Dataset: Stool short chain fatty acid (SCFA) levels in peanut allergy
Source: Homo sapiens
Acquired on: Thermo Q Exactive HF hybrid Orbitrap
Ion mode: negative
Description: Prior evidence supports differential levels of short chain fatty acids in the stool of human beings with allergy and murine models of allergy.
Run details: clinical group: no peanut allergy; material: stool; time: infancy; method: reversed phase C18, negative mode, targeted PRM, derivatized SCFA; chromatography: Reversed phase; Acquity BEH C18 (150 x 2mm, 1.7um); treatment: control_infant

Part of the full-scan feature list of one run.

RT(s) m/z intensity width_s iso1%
648 316.8913 5.2e3 2 -
649 357.1744 1.9e4 5 -
649 352.8723 4.1e3 14 -
649 330.9586 8.1e3 2 -
649 365.8892 5.1e3 2 -
650 372.1396 6.0e3 2 -
650 323.1503 5.0e3 2 -
650 492.8060 4.0e3 2 -
651 357.0956 7.3e3 3 -
651 369.1207 4.8e3 2 -
651 171.8310 6.5e3 3 -
651 483.3332 4.2e3 2 -
652 343.0797 9.6e3 2 -
652 174.9969 5.2e3 3 -
652 378.1673 1.0e4 3 -
652 237.0647 1.0e4 3 -
652 307.1051 4.0e3 2 -
652 449.1505 5.8e3 3 -
653 187.1333 1.4e4 4 -
653 325.0801 9.7e3 8 -
653 307.0801 1.2e4 4 -
653 171.8309 5.4e3 2 -
653 269.1219 4.0e3 5 -
653 421.2270 4.0e3 2 -
653 351.1240 1.1e4 3 -
653 377.1974 4.0e3 2 -
654 341.1294 6.2e3 3 -
654 235.9902 8.9e3 4 -
654 325.2889 8.9e3 7 -
654 305.1185 8.6e3 3 -
654 174.9964 5.0e3 4 -
654 159.8930 4.3e3 2 -
654 324.1395 2.5e4 3 13
654 392.1270 1.4e4 2 -
654 314.1108 5.5e3 3 -
654 282.1096 4.2e3 2 -
655 278.1339 2.2e4 3 -
655 171.8309 6.7e3 6 -
655 350.0971 6.6e3 3 -
655 272.0809 5.8e3 4 -
655 271.1917 5.2e3 5 -
655 157.8716 6.0e3 11 -
655 174.9256 4.2e3 18 -
656 481.0424 4.8e3 2 -
656 481.1461 4.4e3 2 -
657 413.1586 1.4e4 3 28
657 265.1423 2.2e4 3 -
657 378.1674 6.8e3 3 -
657 333.1365 6.3e3 3 -
657 268.8686 4.6e3 1 -
657 323.9007 4.0e3 8 -
658 333.1299 5.2e3 2 -
658 264.8595 4.2e3 4 -
658 160.8918 3.9e3 5 -
